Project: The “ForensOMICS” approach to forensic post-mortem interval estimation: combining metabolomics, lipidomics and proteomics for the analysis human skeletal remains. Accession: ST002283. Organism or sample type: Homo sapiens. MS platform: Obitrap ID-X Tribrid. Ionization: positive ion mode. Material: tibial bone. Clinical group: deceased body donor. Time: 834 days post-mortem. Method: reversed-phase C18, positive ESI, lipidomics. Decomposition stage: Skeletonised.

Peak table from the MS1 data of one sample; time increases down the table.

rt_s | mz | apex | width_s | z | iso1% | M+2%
286 | 741.552 | 3.6e5 | 3 | - | - | -
286 | 1140.820 | 3.6e5 | 5 | 1 | 96 | -
286 | 1077.722 | 3.5e5 | 4 | - | - | -
286 | 835.620 | 3.5e5 | 3 | - | - | -
286 | 501.341 | 3.4e5 | 6 | - | - | -
286 | 849.643 | 3.2e5 | 5 | - | - | -
286 | 922.667 | 3.1e5 | 5 | - | - | -
286 | 589.429 | 3.1e5 | 6 | - | - | -
286 | 827.664 | 3.1e5 | 5 | 1 | 46 | -
286 | 817.644 | 3.0e5 | 5 | - | - | -
286 | 777.577 | 3.0e5 | 5 | - | - | -
286 | 497.389 | 3.0e5 | 3 | - | - | -
286 | 618.483 | 2.9e5 | 5 | - | - | -
286 | 1005.642 | 2.9e5 | 3 | 1 | 73 | -
286 | 596.522 | 2.9e5 | 6 | - | - | -
286 | 752.626 | 2.8e5 | 5 | - | - | -
286 | 633.419 | 2.8e5 | 2 | - | - | -
286 | 693.477 | 2.8e5 | 4 | - | - | -
286 | 705.516 | 2.7e5 | 5 | - | - | -
286 | 822.574 | 2.6e5 | 5 | - | - | -
286 | 749.539 | 2.6e5 | 3 | - | - | -
286 | 795.544 | 2.5e5 | 5 | - | - | -
286 | 633.454 | 2.4e5 | 2 | - | - | -
286 | 910.125 | 2.3e5 | 9 | - | - | -
286 | 833.641 | 2.3e5 | 5 | - | - | -
286 | 761.583 | 2.3e5 | 2 | - | - | -
286 | 624.958 | 2.3e5 | 4 | - | - | -
286 | 642.446 | 2.2e5 | 2 | - | - | -
286 | 909.652 | 2.2e5 | 7 | - | - | -
286 | 781.529 | 2.2e5 | 4 | - | - | -
286 | 617.474 | 2.2e5 | 5 | - | - | -
286 | 681.529 | 2.1e5 | 5 | - | - | -
286 | 516.478 | 2.1e5 | 3 | - | - | -
286 | 548.504 | 2.1e5 | 5 | - | - | -
286 | 967.664 | 2.1e5 | 5 | 2 | 126 | -
286 | 908.650 | 2.1e5 | 2 | - | - | -
286 | 545.403 | 2.0e5 | 4 | - | - | -
286 | 924.641 | 2.0e5 | 3 | - | - | -
286 | 966.696 | 2.0e5 | 6 | - | - | -
286 | 707.569 | 2.0e5 | 5 | - | - | -
286 | 724.595 | 1.9e5 | 6 | - | - | -
286 | 646.501 | 1.9e5 | 5 | - | - | -
286 | 727.528 | 1.8e5 | 8 | - | - | -
287 | 400.416 | 3.0e5 | 5 | - | - | -
287 | 441.299 | 2.5e5 | 7 | - | - | -
287 | 815.078 | 2.5e5 | 4 | - | - | -
288 | 541.348 | 2.3e5 | 3 | - | - | -
288 | 662.557 | 6.8e5 | 8 | - | - | -
288 | 617.499 | 5.3e5 | 5 | 1 | 19 | 24
288 | 420.406 | 2.9e5 | 6 | - | - | -
288 | 393.211 | 2.7e5 | 4 | - | - | -
288 | 634.526 | 1.8e5 | 5 | - | - | -
289 | 1084.763 | 1.8e5 | 5 | - | - | -
289 | 750.611 | 2.2e5 | 7 | - | - | -
290 | 1093.695 | 2.7e5 | 6 | 1 | 79 | -
291 | 1138.754 | 3.4e5 | 6 | 1 | 57 | -
291 | 663.560 | 3.3e5 | 7 | - | - | -
292 | 622.541 | 2.8e5 | 5 | 1 | 37 | -
292 | 562.401 | 2.8e5 | 10 | - | - | -
293 | 1115.677 | 3.6e5 | 6 | 1 | 70 | 29
293 | 1089.662 | 3.0e5 | 3 | 1 | 89 | -
293 | 693.553 | 4.5e5 | 6 | 1 | 42 | -
293 | 778.642 | 3.8e5 | 6 | 1 | 46 | -
293 | 710.580 | 3.7e5 | 7 | 1 | 39 | -
293 | 1112.737 | 1.9e5 | 4 | 1 | 67 | -
295 | 766.634 | 2.1e5 | 9 | - | - | -
296 | 719.569 | 4.1e5 | 10 | 1 | 58 | -
296 | 612.428 | 3.0e5 | 9 | - | - | -
296 | 456.351 | 2.4e5 | 8 | - | - | -
296 | 680.807 | 2.3e5 | 3 | - | - | -
296 | 418.881 | 1.9e5 | 7 | - | - | -
296 | 656.788 | 1.8e5 | 6 | - | - | -
297 | 736.595 | 5.5e5 | 9 | 1 | 52 | -
297 | 546.443 | 2.1e5 | 7 | - | - | -
297 | 482.458 | 3.7e5 | 6 | 1 | 35 | -
297 | 527.515 | 3.0e5 | 7 | - | - | -
297 | 368.332 | 2.2e5 | 5 | - | - | -
297 | 478.447 | 1.9e5 | 10 | - | - | -
299 | 1090.732 | 3.0e5 | 6 | 1 | 110 | 41
299 | 572.934 | 2.1e5 | 7 | - | - | -
299 | 370.296 | 2.0e5 | 8 | - | - | -
299 | 1045.674 | 3.3e5 | 8 | 1 | 73 | 31
300 | 1019.658 | 4.2e5 | 7 | 1 | 78 | 35
300 | 1064.716 | 3.9e5 | 7 | 1 | 80 | 29
300 | 1033.695 | 2.5e5 | 10 | - | - | -
301 | 384.297 | 2.4e5 | 14 | - | - | -
301 | 1041.639 | 1.9e5 | 7 | 1 | 65 | -
302 | 717.556 | 2.2e5 | 8 | - | - | -
302 | 622.541 | 2.2e5 | 5 | - | - | -
302 | 665.797 | 1.9e5 | 15 | - | - | -
302 | 568.443 | 1.8e5 | 7 | - | - | -
307 | 628.427 | 2.3e5 | 9 | 1 | 62 | -
309 | 592.494 | 3.4e5 | 8 | 1 | 39 | -
309 | 735.591 | 2.5e5 | 9 | - | - | -
312 | 726.589 | 5.2e5 | 7 | - | - | -
312 | 497.354 | 4.3e5 | 6 | 1 | 30 | -
312 | 755.567 | 3.9e5 | 9 | - | - | -
312 | 806.673 | 3.3e5 | 5 | - | - | -
312 | 1081.695 | 2.4e5 | 10 | 1 | 72 | -
314 | 1005.733 | 6.1e5 | 6 | 1 | 59 | 27
314 | 1050.791 | 5.3e5 | 6 | 1 | 45 | -
314 | 1027.715 | 3.3e5 | 5 | 1 | 65 | -
314 | 727.592 | 3.3e5 | 5 | - | - | -
314 | 781.654 | 1.9e5 | 10 | - | - | -
314 | 1022.759 | 1.9e5 | 5 | - | - | -
314 | 807.677 | 1.9e5 | 8 | - | - | -
314 | 510.437 | 9.4e5 | 5 | 1 | 33 | -
314 | 554.463 | 6.6e5 | 2 | 1 | 35 | -
314 | 747.568 | 5.5e5 | 13 | 1 | 25 | -
314 | 480.391 | 4.5e5 | 6 | - | - | -
314 | 1169.854 | 3.8e5 | 2 | - | - | -
314 | 598.490 | 3.7e5 | 6 | - | - | -
314 | 467.415 | 3.4e5 | 6 | - | - | -
314 | 629.469 | 3.4e5 | 8 | 1 | 56 | -
314 | 585.443 | 3.3e5 | 5 | 1 | 50 | -
314 | 436.401 | 3.0e5 | 9 | - | - | -
314 | 902.629 | 2.8e5 | 3 | - | - | -
314 | 735.023 | 2.7e5 | 3 | - | - | -
314 | 945.652 | 2.6e5 | 9 | - | - | -
314 | 651.486 | 2.0e5 | 7 | - | - | -
314 | 1185.850 | 1.9e5 | 5 | - | - | -
316 | 651.791 | 3.3e5 | 6 | - | - | -
316 | 1024.775 | 6.7e5 | 7 | 1 | 45 | 15
316 | 1001.699 | 4.4e5 | 6 | 1 | 70 | -
317 | 979.717 | 7.8e5 | 8 | 1 | 67 | 20
317 | 670.243 | 7.2e5 | 6 | 1 | 56 | 31
317 | 705.013 | 5.9e5 | 8 | - | - | -
317 | 698.274 | 3.6e5 | 6 | 1 | 63 | 50
317 | 568.458 | 3.2e5 | 6 | 1 | 34 | -
317 | 540.428 | 2.8e5 | 5 | - | - | -
317 | 423.389 | 2.5e5 | 15 | - | - | -
317 | 651.987 | 2.2e5 | 4 | - | - | -
317 | 968.168 | 2.1e5 | 11 | - | - | -
317 | 724.506 | 1.9e5 | 11 | - | - | -
318 | 996.743 | 2.1e5 | 8 | - | - | -
319 | 612.762 | 2.9e5 | 17 | - | - | -
319 | 718.026 | 1.9e5 | 13 | - | - | -
320 | 1078.732 | 4.3e5 | 5 | 1 | 83 | -
320 | 814.577 | 9.1e5 | 3 | - | - | -
320 | 1033.675 | 8.2e5 | 6 | 1 | 63 | 23
320 | 1124.824 | 6.6e5 | 7 | - | - | -
320 | 866.099 | 4.8e5 | 7 | - | - | -
320 | 1096.793 | 3.9e5 | 7 | - | - | -
320 | 1055.656 | 3.6e5 | 5 | 1 | 57 | -
320 | 1019.659 | 3.5e5 | 5 | 1 | 77 | -
320 | 761.548 | 3.4e5 | 7 | 2 | 50 | -
320 | 833.640 | 2.6e5 | 7 | - | - | -
320 | 1045.674 | 2.6e5 | 6 | 1 | 77 | -
320 | 464.374 | 2.5e5 | 8 | - | - | -
320 | 695.512 | 2.4e5 | 5 | - | - | -
320 | 967.664 | 2.1e5 | 12 | - | - | -
320 | 804.657 | 2.1e5 | 6 | 1 | 70 | -
320 | 487.362 | 1.8e5 | 8 | - | - | -
321 | 887.610 | 2.5e5 | 16 | 1 | 81 | -
321 | 822.574 | 3.4e5 | 7 | - | - | -
321 | 594.947 | 3.3e5 | 5 | - | - | -
321 | 613.096 | 2.3e5 | 11 | - | - | -
322 | 583.520 | 5.7e5 | 6 | 1 | 52 | -
322 | 835.620 | 2.3e5 | 7 | - | - | -
322 | 880.114 | 7.3e5 | 7 | - | - | -
322 | 878.642 | 5.7e5 | 7 | - | - | -
322 | 683.000 | 5.4e5 | 7 | - | - | -
322 | 993.749 | 4.2e5 | 8 | - | - | -
322 | 905.697 | 4.1e5 | 7 | - | - | -
322 | 922.668 | 3.7e5 | 9 | - | - | -
322 | 921.692 | 3.1e5 | 12 | - | - | -
322 | 642.113 | 2.8e5 | 4 | - | - | -
322 | 804.606 | 2.6e5 | 6 | - | - | -
322 | 965.718 | 2.3e5 | 15 | - | - | -
322 | 739.536 | 2.3e5 | 13 | - | - | -
322 | 931.637 | 1.8e5 | 15 | - | - | -
322 | 695.482 | 1.8e5 | 6 | - | - | -
323 | 668.984 | 2.2e5 | 7 | - | - | -
323 | 1184.846 | 2.8e5 | 7 | - | - | -
324 | 722.588 | 7.8e5 | 7 | 1 | 25 | -
324 | 769.583 | 6.2e5 | 7 | 1 | 63 | 15
324 | 820.689 | 6.0e5 | 4 | 1 | 51 | -
324 | 472.437 | 5.5e5 | 7 | 1 | 34 | -
324 | 743.567 | 3.9e5 | 4 | - | - | -
324 | 924.141 | 3.6e5 | 7 | - | - | -
324 | 801.063 | 2.5e5 | 16 | - | - | -
324 | 676.573 | 6.4e5 | 7 | 1 | 39 | -
324 | 631.515 | 2.6e5 | 6 | - | - | -
325 | 525.044 | 1.8e5 | 13 | - | - | -
327 | 427.379 | 3.0e5 | 7 | - | - | -
327 | 578.749 | 2.2e5 | 6 | - | - | -
328 | 740.503 | 3.2e5 | 4 | 1 | 53 | -
328 | 1095.711 | 2.0e5 | 3 | 1 | 75 | -
329 | 627.510 | 3.0e5 | 7 | - | - | -
329 | 740.606 | 2.9e5 | 4 | - | - | -
332 | 602.490 | 3.0e5 | 8 | 1 | 46 | -
332 | 429.374 | 7.8e5 | 4 | 1 | 33 | -
332 | 469.364 | 4.9e5 | 11 | 1 | 27 | -
335 | 476.411 | 2.5e5 | 5 | 1 | 45 | -
335 | 818.674 | 2.5e5 | 9 | 1 | 60 | -
335 | 414.432 | 1.9e5 | 5 | - | - | -
335 | 499.279 | 8.8e5 | 7 | 1 | 32 | -
338 | 382.369 | 9.3e5 | 6 | 1 | 25 | -
338 | 534.053 | 8.4e5 | 8 | - | - | -
338 | 546.443 | 7.8e5 | 5 | 1 | 32 | -
